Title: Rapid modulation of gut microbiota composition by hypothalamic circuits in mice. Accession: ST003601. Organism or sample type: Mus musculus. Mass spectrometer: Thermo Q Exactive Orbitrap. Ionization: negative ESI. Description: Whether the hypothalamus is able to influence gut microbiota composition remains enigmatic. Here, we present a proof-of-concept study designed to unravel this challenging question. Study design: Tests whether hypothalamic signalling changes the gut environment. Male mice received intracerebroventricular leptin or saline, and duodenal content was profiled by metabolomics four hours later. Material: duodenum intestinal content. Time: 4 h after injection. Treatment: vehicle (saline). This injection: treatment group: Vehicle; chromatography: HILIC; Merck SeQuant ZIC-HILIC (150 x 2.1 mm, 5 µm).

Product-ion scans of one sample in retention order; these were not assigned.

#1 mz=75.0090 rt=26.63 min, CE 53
75.0090 100
71.2337 10
63.2912 11

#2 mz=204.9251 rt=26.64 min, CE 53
186.0268 7
141.1545 7
117.8696 9
92.0009 8
91.9909 14
61.9883 100

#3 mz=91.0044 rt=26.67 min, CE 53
81.6159 100
78.9934 96
70.2004 84
63.1603 94
53.7142 88
52.0394 100

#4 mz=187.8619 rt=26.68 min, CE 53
187.8622 7
159.8800 42
141.8695 64
61.9883 100

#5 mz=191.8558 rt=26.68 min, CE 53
191.8568 4
176.9830 3
163.8742 37
145.8634 55
74.0771 3
63.9931 4
61.9883 100
53.9129 3

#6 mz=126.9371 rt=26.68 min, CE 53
91.9901 12
82.9466 100
70.0323 9

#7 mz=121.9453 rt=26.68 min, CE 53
105.9676 4
94.0307 6
91.9931 8
61.9883 100

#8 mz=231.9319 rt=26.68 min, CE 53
99.9267 13
89.1065 4
78.9889 3
61.9883 100

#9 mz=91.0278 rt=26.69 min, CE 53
78.8532 95
75.2200 85
71.3943 85
61.9521 100
53.9307 85

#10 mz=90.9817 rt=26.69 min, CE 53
72.9940 100
55.8855 91

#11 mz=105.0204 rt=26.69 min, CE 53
64.6358 22
59.3058 17
59.0138 100
56.5501 18

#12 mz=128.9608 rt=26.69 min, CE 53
113.5442 17
112.8302 17
91.9930 17
84.9438 100
76.7883 16
66.4566 20
66.3008 16
52.1071 13

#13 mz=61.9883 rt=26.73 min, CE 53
61.9883 100

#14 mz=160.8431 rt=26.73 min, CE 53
160.8435 100
118.8341 2
91.9926 3
53.9067 1

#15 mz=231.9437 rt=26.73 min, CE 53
146.9669 6
99.9269 14
69.6786 3
62.4483 3
61.9883 100

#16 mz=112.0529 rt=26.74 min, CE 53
112.0528 100
100.7035 9
80.3245 9
71.4406 8
64.4793 9
59.4700 8
54.3882 7

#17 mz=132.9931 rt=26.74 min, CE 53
121.1524 10
115.0052 13
91.9919 16
68.9958 100

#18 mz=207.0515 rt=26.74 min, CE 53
183.0101 21
172.9547 20
155.9696 21
127.1587 18
91.9927 40
81.0335 19
61.9883 100
51.9044 17

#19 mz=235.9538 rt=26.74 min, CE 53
224.5130 5
134.8113 3
101.7856 3
90.4028 4
68.9335 4
61.9884 100
60.9731 4
60.3538 3

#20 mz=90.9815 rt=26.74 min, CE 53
91.0668 100

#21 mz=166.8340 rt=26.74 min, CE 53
166.8340 48
154.1487 29
145.0350 26
112.9815 29
91.9926 34
68.9958 100
50.9498 23

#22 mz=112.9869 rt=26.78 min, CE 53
112.9870 4
68.9959 100

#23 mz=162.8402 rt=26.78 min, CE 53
162.8405 100
91.9916 4
63.0361 2
61.9883 18

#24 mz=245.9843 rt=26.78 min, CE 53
68.9960 1
61.9884 100

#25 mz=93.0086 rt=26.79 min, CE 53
93.0105 100
65.0146 82
64.0068 45

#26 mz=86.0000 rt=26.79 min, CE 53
86.0003 100
80.6302 13
71.8090 16
59.8249 13
50.5869 12

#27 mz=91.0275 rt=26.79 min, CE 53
78.5879 99
78.2767 100
57.3963 90

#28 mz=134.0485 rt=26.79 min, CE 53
134.0490 100
107.0375 45
98.0665 17
91.9900 23

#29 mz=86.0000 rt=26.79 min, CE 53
79.8857 100
78.9730 75
76.9427 82
74.0296 71
73.9063 66
69.9908 69
67.0437 75
63.0086 73
56.0622 70

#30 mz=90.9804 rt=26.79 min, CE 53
69.1833 100
56.4837 100
